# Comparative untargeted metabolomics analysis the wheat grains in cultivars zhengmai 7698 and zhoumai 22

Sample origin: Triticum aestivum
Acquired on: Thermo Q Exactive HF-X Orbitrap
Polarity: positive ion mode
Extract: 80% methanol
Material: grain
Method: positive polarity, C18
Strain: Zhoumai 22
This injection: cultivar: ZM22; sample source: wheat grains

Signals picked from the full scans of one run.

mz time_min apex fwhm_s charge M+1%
504.1923 1.39 6.3e6 6 - -
305.1342 1.39 5.8e6 6 - -
448.1658 1.39 4.1e6 4 - -
687.1741 1.40 1.4e7 3 1 27
494.1867 1.40 9.3e6 6 - -
414.1605 1.40 8.8e6 4 - -
1029.2886 1.40 8.1e6 4 1 39
255.1340 1.40 7.3e6 4 - -
132.0769 1.40 6.0e6 4 - -
472.1658 1.40 4.2e6 4 - -
244.0928 1.40 4.1e6 5 - -
1191.3421 1.40 4.0e6 3 - -
187.1078 1.41 2.7e7 6 1 9
203.1504 1.41 2.7e7 8 1 10
124.0395 1.41 2.6e7 6 - -
620.2394 1.41 1.4e7 5 1 32
112.0509 1.41 1.2e7 5 - -
253.0707 1.41 1.2e7 7 - -
115.0392 1.41 1.0e7 10 - -
196.0817 1.41 8.6e6 5 - -
276.1190 1.41 8.4e6 6 - -
505.1762 1.41 8.0e6 6 1 22
287.0795 1.41 8.0e6 6 - -
126.0662 1.41 7.6e6 5 - -
186.0762 1.41 7.6e6 7 - -
128.0707 1.41 7.2e6 8 - -
261.1808 1.41 7.1e6 5 - -
428.1761 1.41 4.8e6 5 - -
150.0775 1.41 4.7e6 4 - -
251.0762 1.41 4.6e6 4 - -
151.0390 1.41 4.3e6 8 - -
173.0922 1.41 4.1e6 5 - -
178.0711 1.41 4.0e6 7 - -
811.2726 1.41 3.8e6 4 - -
141.0658 1.41 3.8e6 5 - -
289.0918 1.42 2.7e7 7 1 13
487.1655 1.42 2.7e7 5 1 23
271.0812 1.42 2.5e7 7 1 18
649.2186 1.42 2.3e7 5 1 26
347.0947 1.42 2.2e7 6 1 20
342.1393 1.42 2.1e7 6 1 17
236.1493 1.42 1.9e7 5 - -
667.2278 1.42 1.9e7 5 1 25
220.0817 1.42 1.8e7 5 - -
163.0601 1.42 1.7e7 7 - -
256.0815 1.42 1.7e7 5 1 14
204.0868 1.42 1.5e7 5 - -
174.0762 1.42 1.4e7 8 - -
458.1865 1.42 1.4e7 4 1 20
685.2374 1.42 1.2e7 5 - -
241.0705 1.42 1.2e7 7 - -
230.0960 1.42 1.1e7 5 1 22
162.0760 1.42 1.1e7 7 - -
160.0968 1.42 1.0e7 6 - -
223.0601 1.42 9.1e6 6 - -
241.0376 1.42 8.7e6 4 - -
247.0812 1.42 8.3e6 7 - -
190.1439 1.42 7.9e6 4 - -
181.0495 1.42 7.6e6 9 - -
307.1025 1.42 7.6e6 7 - -
141.0546 1.42 7.4e6 9 - -
161.0920 1.42 7.3e6 5 - -
259.0812 1.42 7.2e6 5 - -
343.1236 1.42 6.4e6 7 - -
128.0818 1.42 6.2e6 6 - -
190.1075 1.42 6.0e6 4 - -
141.1021 1.42 6.0e6 5 - -
291.1298 1.42 5.7e6 6 - -
211.0600 1.42 5.6e6 6 - -
171.0765 1.42 5.5e6 5 - -
232.1181 1.42 5.4e6 5 - -
193.0497 1.42 4.7e6 6 - -
222.0973 1.42 4.6e6 7 - -
236.1129 1.42 4.5e6 6 - -
695.1784 1.42 4.4e6 5 - -
303.1550 1.42 4.4e6 6 - -
346.2336 1.42 4.0e6 6 - -
186.1061 1.42 3.8e6 5 - -
134.0811 1.43 1.5e7 5 - -
143.1179 1.43 1.4e7 5 - -
260.1969 1.43 1.3e7 5 - -
111.0443 1.43 1.3e7 8 - -
509.1476 1.43 1.2e7 7 1 24
170.0812 1.43 1.2e7 6 - -
247.1765 1.43 1.1e7 4 - -
139.0389 1.43 1.0e7 9 - -
200.1282 1.43 8.9e6 5 - -
291.0641 1.43 8.2e6 5 - -
142.0863 1.43 7.9e6 8 - -
129.0547 1.43 7.3e6 12 - -
177.0547 1.43 6.6e6 8 - -
125.1075 1.43 6.2e6 4 - -
613.1596 1.43 5.1e6 5 - -
197.0481 1.43 4.9e6 5 - -
160.1081 1.43 4.8e6 6 - -
202.0711 1.43 4.7e6 4 - -
143.0814 1.43 4.5e6 6 - -
280.1026 1.43 4.2e6 5 - -
349.1351 1.43 4.1e6 4 - -
219.0976 1.43 4.1e6 6 - -
